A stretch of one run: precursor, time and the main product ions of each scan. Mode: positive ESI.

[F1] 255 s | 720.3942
strong (>30%): 720.401
medium (5-30%): 119.090 148.076 273.159 284.151 343.163 359.155 371.187 472.239 473.255

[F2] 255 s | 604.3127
strong (>30%): 133.086 166.087 289.153 290.159 291.172 348.198 480.236 604.305
medium (5-30%): 168.106 407.208

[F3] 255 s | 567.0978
strong (>30%): 89.058 133.084 155.102 177.109 221.138
medium (5-30%): 80.052 124.079 168.114 199.122 529.323

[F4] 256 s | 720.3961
strong (>30%): 720.395
medium (5-30%): 148.073 150.089 273.160 284.137 343.166 357.163 592.301 653.831 718.233

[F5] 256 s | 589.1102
strong (>30%): 133.086 155.100 177.110
medium (5-30%): 89.058 102.068 124.081 146.092 166.086 221.137 232.126

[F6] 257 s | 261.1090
strong (>30%): 261.112
medium (5-30%): 88.075 114.093 130.883 159.115 171.115 188.064 213.995 236.961
weak (<5%): 158.902

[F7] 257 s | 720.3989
strong (>30%): 343.164 720.396
medium (5-30%): 144.099 357.166 427.246 472.245 473.248 552.325 592.311 718.312

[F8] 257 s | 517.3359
strong (>30%): 128.070 517.334
medium (5-30%): 82.064 129.074 265.168 470.323
weak (<5%): 133.090 514.272 515.210 515.775

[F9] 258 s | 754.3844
strong (>30%): 343.168 754.378
medium (5-30%): 148.073 344.171 357.166 465.234 506.235 586.311 592.370 740.380

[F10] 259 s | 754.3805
strong (>30%): 754.383
medium (5-30%): 343.163 344.170 345.165 358.173 370.176 506.224 536.268 591.316 592.377

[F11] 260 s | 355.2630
strong (>30%): 355.266
medium (5-30%): 81.068 131.088 133.101 145.097 147.116 149.135 159.115 161.132 185.130

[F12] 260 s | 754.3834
strong (>30%): 343.167 754.381
medium (5-30%): 325.151 357.165 462.244 464.216 466.233 506.226 508.227 573.268

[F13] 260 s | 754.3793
strong (>30%): 754.382
medium (5-30%): 343.164 357.168 370.180 388.218 466.253 506.225 507.235 591.321 752.366

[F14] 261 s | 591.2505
strong (>30%): 529.212 573.242 589.298 591.253
medium (5-30%): 89.058 464.187 466.229 509.198 511.198 574.245

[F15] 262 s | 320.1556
strong (>30%): 124.074
medium (5-30%): 96.079 168.079 173.138 256.162 257.130 285.122 301.151 302.157 303.140

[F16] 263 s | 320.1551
strong (>30%): 124.074 125.078 301.157
medium (5-30%): 86.058 110.060 227.114 291.140 302.152 303.133 311.149

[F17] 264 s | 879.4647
strong (>30%): 631.312 879.468
medium (5-30%): 124.991 375.196 434.204 448.230 506.227 507.230 508.244 632.316

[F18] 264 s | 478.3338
strong (>30%): 478.330
medium (5-30%): 294.138 306.127 362.245
weak (<5%): 108.080 131.067 200.133 309.121 326.132 387.309

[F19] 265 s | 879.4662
strong (>30%): 631.314 879.465
medium (5-30%): 357.274 434.208 448.227 506.232 507.235 508.237 632.313 877.447

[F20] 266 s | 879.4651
strong (>30%): 631.312 879.470
medium (5-30%): 373.272 390.220 434.206 448.228 506.230 507.235 508.243 632.321

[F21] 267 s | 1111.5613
strong (>30%): 639.302 640.305
medium (5-30%): 301.154 429.162 431.178 516.232 641.305
weak (<5%): 430.172 517.237 621.289

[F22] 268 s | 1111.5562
strong (>30%): 639.304 640.304
medium (5-30%): 301.155 429.169 430.165 431.179 432.167 516.234 621.304 641.315

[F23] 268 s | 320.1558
strong (>30%): 124.074 301.153
medium (5-30%): 86.059 125.081 214.142 228.113 273.153 274.165 302.154 320.159

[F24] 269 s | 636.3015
strong (>30%): 301.154 429.166 431.181 516.234
medium (5-30%): 257.129 302.157 328.142 329.149 413.170 430.168

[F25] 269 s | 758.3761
strong (>30%): 758.370
medium (5-30%): 464.226 587.284 599.289 615.280 616.292 633.285 634.285 740.352 756.373

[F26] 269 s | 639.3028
strong (>30%): 639.303
medium (5-30%): 301.155 302.157 328.142 329.149 429.166 430.171 431.180 516.236
weak (<5%): 432.185

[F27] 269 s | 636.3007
strong (>30%): 301.154 429.165 431.181 516.234
medium (5-30%): 302.160 328.143 329.147 371.159 413.172 430.170

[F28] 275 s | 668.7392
strong (>30%): 80.054 87.043 89.058 124.080 133.086 146.094 155.096 168.106 177.111
medium (5-30%): 221.138

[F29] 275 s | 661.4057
strong (>30%): 87.043 89.059 124.079 133.085 155.097 177.113
medium (5-30%): 102.071 146.095 199.129 221.141

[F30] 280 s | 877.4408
strong (>30%): 511.274 629.299 630.291
medium (5-30%): 393.172 441.516 557.271 631.309 680.339 752.373 755.389

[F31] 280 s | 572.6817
strong (>30%): 87.043 89.060 266.095
medium (5-30%): 80.053 102.069 124.080 133.088 205.086 241.128 456.220

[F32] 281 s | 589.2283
strong (>30%): 89.058 133.085 146.092 155.101 177.113 221.133 243.151 589.225
medium (5-30%): 183.137 529.209

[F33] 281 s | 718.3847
strong (>30%): 158.116 558.363
medium (5-30%): 83.048 115.074 116.106 127.073 159.120 559.367 716.458 718.385

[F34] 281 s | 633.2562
strong (>30%): 89.058 133.086 299.136 633.256
medium (5-30%): 87.043 177.111 205.096 221.136 301.185 322.194

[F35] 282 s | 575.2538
strong (>30%): 266.096 456.217 575.258
medium (5-30%): 89.061 308.141 396.166 414.176 439.222 457.223 482.201

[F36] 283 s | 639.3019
strong (>30%): 301.152 639.303
medium (5-30%): 124.077 302.155 329.151 429.163 431.179 516.235 636.273 637.281

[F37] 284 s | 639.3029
strong (>30%): 301.154 639.304
medium (5-30%): 302.158 328.141 329.148 429.165 430.170 431.182 516.236
weak (<5%): 517.238

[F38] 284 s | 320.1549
strong (>30%): 124.075 301.157
medium (5-30%): 125.080 241.130 242.140 243.153 289.155 302.159 311.142 320.153

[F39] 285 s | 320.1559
strong (>30%): 124.076
medium (5-30%): 86.058 165.093 240.161 273.156 301.157 301.175 302.157 311.147 320.159

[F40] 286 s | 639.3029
strong (>30%): 639.303
medium (5-30%): 301.155 302.157 328.140 329.147 429.165 430.167 431.182 516.234 517.238

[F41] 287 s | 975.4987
strong (>30%): 429.165 639.301 640.298
medium (5-30%): 301.158 413.173 431.180 432.187 516.228 637.281 641.306

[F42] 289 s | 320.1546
strong (>30%): 124.075
medium (5-30%): 125.081 150.095 165.090 203.104 284.172 301.149 301.177 302.157 320.153

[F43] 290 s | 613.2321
strong (>30%): 133.086 570.177 571.181 613.233
medium (5-30%): 177.109 265.140 423.107 424.120 462.126 610.293

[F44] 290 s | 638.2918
strong (>30%): 301.154 429.165 431.181 516.234
medium (5-30%): 257.127 302.159 328.141 329.148 430.168 517.238

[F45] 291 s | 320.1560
strong (>30%): 124.075 301.154 320.155
medium (5-30%): 125.081 179.092 227.119 241.134 242.148 269.127 288.144

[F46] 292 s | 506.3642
strong (>30%): 506.362
medium (5-30%): 177.111 245.091 265.177 291.162 355.175 390.280 460.992 503.365 504.315

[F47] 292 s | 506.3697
strong (>30%): 506.364
medium (5-30%): 162.100 177.110 299.290 390.273 406.245 461.193 471.308 503.324 504.360

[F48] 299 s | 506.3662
strong (>30%): 172.112 192.021 249.044 257.062 339.180 355.127 390.273 429.150 438.217 503.329

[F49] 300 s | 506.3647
strong (>30%): 506.363
medium (5-30%): 228.175
weak (<5%): 96.094 102.051 145.096 226.157 473.319 474.001 484.213 504.327

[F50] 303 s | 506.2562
strong (>30%): 97.100 224.135 257.158 261.178 267.207 391.151 463.272 487.310 504.361 506.258

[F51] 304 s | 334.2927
strong (>30%): 242.247 334.292
medium (5-30%): 98.981 139.130 206.034 238.148 255.169 279.260
weak (<5%): 241.213 242.021

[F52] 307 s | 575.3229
strong (>30%): 575.321
medium (5-30%): 132.103 133.086 205.105 384.131 407.174 423.176 433.161 451.170 537.354

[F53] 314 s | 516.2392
strong (>30%): 338.155 380.202 381.204 516.240
medium (5-30%): 237.094 238.102 320.147 339.165 382.204 406.179

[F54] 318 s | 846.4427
strong (>30%): 119.084 415.214 416.217 432.236 437.193
medium (5-30%): 120.088 129.054 135.080 147.067 281.140

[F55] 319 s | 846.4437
strong (>30%): 119.085 135.080 415.213 432.235 437.192
medium (5-30%): 136.080 142.940 281.136 282.140 416.209

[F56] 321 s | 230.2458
strong (>30%): 202.219 230.248
medium (5-30%): 115.918 148.076 212.206 212.236 219.926
weak (<5%): 204.957

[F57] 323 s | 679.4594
strong (>30%): 679.459
weak (<5%): 217.197 254.141 265.150 357.151 361.151 366.215 368.205 619.979 677.441

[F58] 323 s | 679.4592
strong (>30%): 679.459
weak (<5%): 83.086 89.060 133.087 166.098 261.159 335.169 338.190 357.149 677.303

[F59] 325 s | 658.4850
strong (>30%): 117.091 175.134 233.176
medium (5-30%): 133.082 135.100 251.183 291.211 357.150 616.180 617.175

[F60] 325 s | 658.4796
strong (>30%): 117.090 175.132
medium (5-30%): 233.170 291.219 349.252 450.737 529.190 575.092 616.183 617.175

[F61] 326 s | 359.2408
strong (>30%): 359.240
medium (5-30%): 357.151
weak (<5%): 95.012 136.121 163.144 175.115 186.105 326.055 343.254 357.284

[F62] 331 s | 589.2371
strong (>30%): 589.233
medium (5-30%): 113.063 122.062 165.071 185.076 187.103 205.135 267.131 296.158 586.077

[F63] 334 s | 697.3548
strong (>30%): 371.163 372.171
medium (5-30%): 239.147 264.881 292.194 357.146 386.680 394.254 450.222 695.357

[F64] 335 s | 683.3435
strong (>30%): 357.147 371.164
medium (5-30%): 166.073 178.158 213.046 357.092 358.148 365.203 372.167 373.704

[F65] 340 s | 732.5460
strong (>30%): 117.089 715.513 732.538
medium (5-30%): 83.085 131.075 247.156 479.278 620.457 659.358 689.321

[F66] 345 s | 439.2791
strong (>30%): 439.281
medium (5-30%): 179.081 203.183 244.182 260.170 341.074 369.274 379.200 436.308 437.249

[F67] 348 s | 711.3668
strong (>30%): 371.159 385.174
medium (5-30%): 89.058 99.049 117.090 124.082 133.092 317.241 372.164 709.321

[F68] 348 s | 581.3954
strong (>30%): 438.300 458.327 581.395
medium (5-30%): 138.093 177.115 201.166 439.299 440.314 534.852 563.377

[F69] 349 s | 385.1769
strong (>30%): 385.178
medium (5-30%): 107.081 111.079 115.086 116.071 184.126 275.113 350.212 383.236 383.270

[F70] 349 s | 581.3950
strong (>30%): 581.394
medium (5-30%): 89.058 133.087 438.300 440.309 456.307 458.327 459.326 461.263 563.384

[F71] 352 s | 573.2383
strong (>30%): 573.242
medium (5-30%): 117.096 165.071 185.079 188.107 221.132 304.110 307.141 385.173 567.795

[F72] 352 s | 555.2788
strong (>30%): 555.278
medium (5-30%): 259.204 294.130 433.251 435.038 495.255 509.849 513.343 535.099 552.349

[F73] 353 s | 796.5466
strong (>30%): 796.547
medium (5-30%): 89.058 136.121 261.093 498.350 675.379 723.202 737.522 792.912 793.812

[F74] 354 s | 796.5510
strong (>30%): 796.547
medium (5-30%): 133.088 454.302
weak (<5%): 117.056 175.134 427.249 469.237 781.007 792.592 793.574

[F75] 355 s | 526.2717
strong (>30%): 405.225 465.248 526.267
medium (5-30%): 119.082 121.100 203.173 345.196 346.208 466.243 524.295

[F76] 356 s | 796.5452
strong (>30%): 796.544
medium (5-30%): 792.584 793.466
weak (<5%): 129.065 453.300 462.850 529.068 561.731 788.096 794.583

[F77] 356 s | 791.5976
strong (>30%): 117.090 133.089 177.111 189.048 233.172 361.232 542.356 693.475 773.558 789.825

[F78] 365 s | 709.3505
strong (>30%): 709.342
medium (5-30%): 89.060 99.083 124.083 133.085 409.226 589.297 590.301 650.336 705.921

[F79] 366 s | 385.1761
strong (>30%): 385.179
medium (5-30%): 97.105 131.086 173.091 213.096 235.129 296.855 323.231 374.888 383.279

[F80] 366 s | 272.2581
strong (>30%): 230.247 272.255
medium (5-30%): 82.944 212.235 230.769 231.253 234.902 254.256 255.251 270.273

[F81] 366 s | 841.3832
strong (>30%): 841.383
medium (5-30%): 87.043 133.093 167.084 212.138 291.229 721.342 781.356 837.992 839.405

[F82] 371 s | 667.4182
strong (>30%): 89.058 133.084 166.086 177.109 221.139 247.205 254.151 291.232 659.750 665.755

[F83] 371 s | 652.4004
strong (>30%): 87.043 89.060 133.084 166.089 210.121 652.397
medium (5-30%): 221.129 291.233 645.079 647.056

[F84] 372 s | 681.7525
strong (>30%): 89.057 133.085 177.112 247.208 680.098 681.754
medium (5-30%): 166.089 221.139 291.230 451.226

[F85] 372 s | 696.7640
strong (>30%): 89.059 133.085 177.112 221.138 637.322 694.783 695.110 696.761
medium (5-30%): 188.102 291.231

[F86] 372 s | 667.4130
strong (>30%): 89.058 133.085 166.092 177.112 665.426 665.757 667.409
medium (5-30%): 210.120 291.231 661.733

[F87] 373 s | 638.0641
strong (>30%): 89.058 133.085 177.112 636.404 638.061
medium (5-30%): 85.099 121.063 144.077 291.230 495.251

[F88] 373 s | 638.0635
strong (>30%): 89.058 133.084 177.112 636.075 636.408 638.062
medium (5-30%): 85.099 166.091 221.139 291.231

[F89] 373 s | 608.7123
strong (>30%): 85.099 89.058 133.085 177.111 606.721 608.707
medium (5-30%): 166.091 188.105 221.139 291.231

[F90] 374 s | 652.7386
strong (>30%): 89.058 133.085 291.231 651.085 652.736
medium (5-30%): 177.113 232.133 247.204 407.202 650.752

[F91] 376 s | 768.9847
strong (>30%): 766.508 767.011 768.985
medium (5-30%): 87.043 89.059 133.085 177.111 221.138 247.206 291.233

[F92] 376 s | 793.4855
strong (>30%): 791.000 791.500 793.477
medium (5-30%): 89.059 133.085 177.112 221.138 291.231 451.228
weak (<5%): 782.488

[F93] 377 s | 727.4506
strong (>30%): 89.058 133.085 724.960 725.462
medium (5-30%): 87.042 177.112 221.139 247.205 291.233 716.450

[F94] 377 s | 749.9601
strong (>30%): 746.971 747.473 747.979 749.951
medium (5-30%): 89.059 133.085 177.112 247.205 265.166 291.231

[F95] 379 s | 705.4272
strong (>30%): 702.949 703.445 705.424
medium (5-30%): 89.059 133.085 177.112 221.138 247.205
weak (<5%): 291.229 694.431

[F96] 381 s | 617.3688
strong (>30%): 540.008 617.371
medium (5-30%): 245.935 247.931 287.947 331.953 393.971 558.016 614.891 615.395

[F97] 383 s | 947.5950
strong (>30%): 947.594
medium (5-30%): 943.643 944.649
weak (<5%): 89.058 133.088 155.070 167.083 247.207 579.538 861.477

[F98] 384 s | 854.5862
strong (>30%): 854.590
medium (5-30%): 89.059 133.087 177.113 219.119 247.206 291.233 773.430 851.481 852.485

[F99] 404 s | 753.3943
strong (>30%): 633.361 693.406 751.426 751.518
medium (5-30%): 133.089 161.130 175.148 573.336 589.755 750.284

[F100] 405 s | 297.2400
strong (>30%): 297.238
medium (5-30%): 83.061 86.056 185.156 226.118 237.227 256.287 270.184
weak (<5%): 84.088 125.134

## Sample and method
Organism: Homo sapiens
Acquired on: maXis impact HD
Study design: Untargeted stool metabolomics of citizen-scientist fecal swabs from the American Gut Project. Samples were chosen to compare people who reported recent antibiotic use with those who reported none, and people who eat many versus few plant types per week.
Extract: 90% ethanol-water
Material: stool (fecal swab)
Method: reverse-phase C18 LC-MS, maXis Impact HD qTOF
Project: American Gut Phase 1 - Metabolomics
Tags: human, stool, fecal, metabolome
Repository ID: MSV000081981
